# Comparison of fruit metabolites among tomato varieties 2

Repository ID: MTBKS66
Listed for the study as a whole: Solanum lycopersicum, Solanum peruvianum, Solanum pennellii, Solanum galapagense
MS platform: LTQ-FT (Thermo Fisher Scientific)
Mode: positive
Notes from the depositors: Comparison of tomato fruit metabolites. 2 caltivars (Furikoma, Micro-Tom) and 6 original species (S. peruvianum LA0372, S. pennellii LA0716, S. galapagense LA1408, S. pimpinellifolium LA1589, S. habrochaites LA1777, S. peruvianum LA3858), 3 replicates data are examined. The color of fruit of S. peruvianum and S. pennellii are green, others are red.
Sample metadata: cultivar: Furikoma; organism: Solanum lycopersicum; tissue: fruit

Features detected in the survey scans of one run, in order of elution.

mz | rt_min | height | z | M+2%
811.388 | 36.23 | 7.1e3 | - | -
266.230 | 36.23 | 5.1e3 | - | -
331.003 | 36.26 | 3.3e4 | - | -
539.623 | 36.26 | 8.4e3 | - | -
330.999 | 36.26 | 8.2e3 | - | -
730.539 | 36.29 | 1.2e4 | - | -
781.576 | 36.29 | 1.1e4 | - | -
546.279 | 36.29 | 9.4e3 | - | -
309.998 | 36.31 | 1.6e4 | - | -
239.212 | 36.34 | 1.6e4 | - | -
810.436 | 36.34 | 1.5e4 | - | -
935.284 | 36.34 | 8.4e3 | - | -
253.086 | 36.37 | 2.4e4 | - | -
1010.552 | 36.37 | 1.4e4 | - | -
1125.689 | 36.37 | 1.1e4 | - | -
811.919 | 36.40 | 3.2e4 | - | -
810.880 | 36.40 | 1.1e4 | - | -
812.421 | 36.40 | 8.1e3 | - | -
1102.704 | 36.42 | 3.4e4 | - | -
381.036 | 36.42 | 2.5e4 | - | -
380.041 | 36.42 | 6.9e3 | - | -
376.050 | 36.42 | 5.7e3 | - | -
540.621 | 36.45 | 1.1e4 | - | -
469.347 | 36.45 | 9.5e3 | - | -
785.580 | 36.45 | 8.7e3 | 1 | -
1141.661 | 36.45 | 8.6e3 | - | -
756.555 | 36.45 | 8.3e3 | - | -
610.213 | 36.48 | 6.0e3 | - | -
783.606 | 36.48 | 4.7e3 | - | -
327.010 | 36.51 | 2.8e4 | - | -
343.267 | 36.51 | 8.7e3 | - | -
783.556 | 36.54 | 2.5e4 | 1 | -
772.587 | 36.57 | 1.5e4 | - | -
236.178 | 36.57 | 5.7e3 | - | -
249.206 | 36.60 | 3.7e4 | - | -
610.273 | 36.60 | 3.5e4 | - | -
253.086 | 36.60 | 2.2e4 | - | -
235.185 | 36.60 | 1.1e4 | - | -
810.449 | 36.60 | 6.6e3 | 2 | -
469.355 | 36.63 | 4.4e4 | - | -
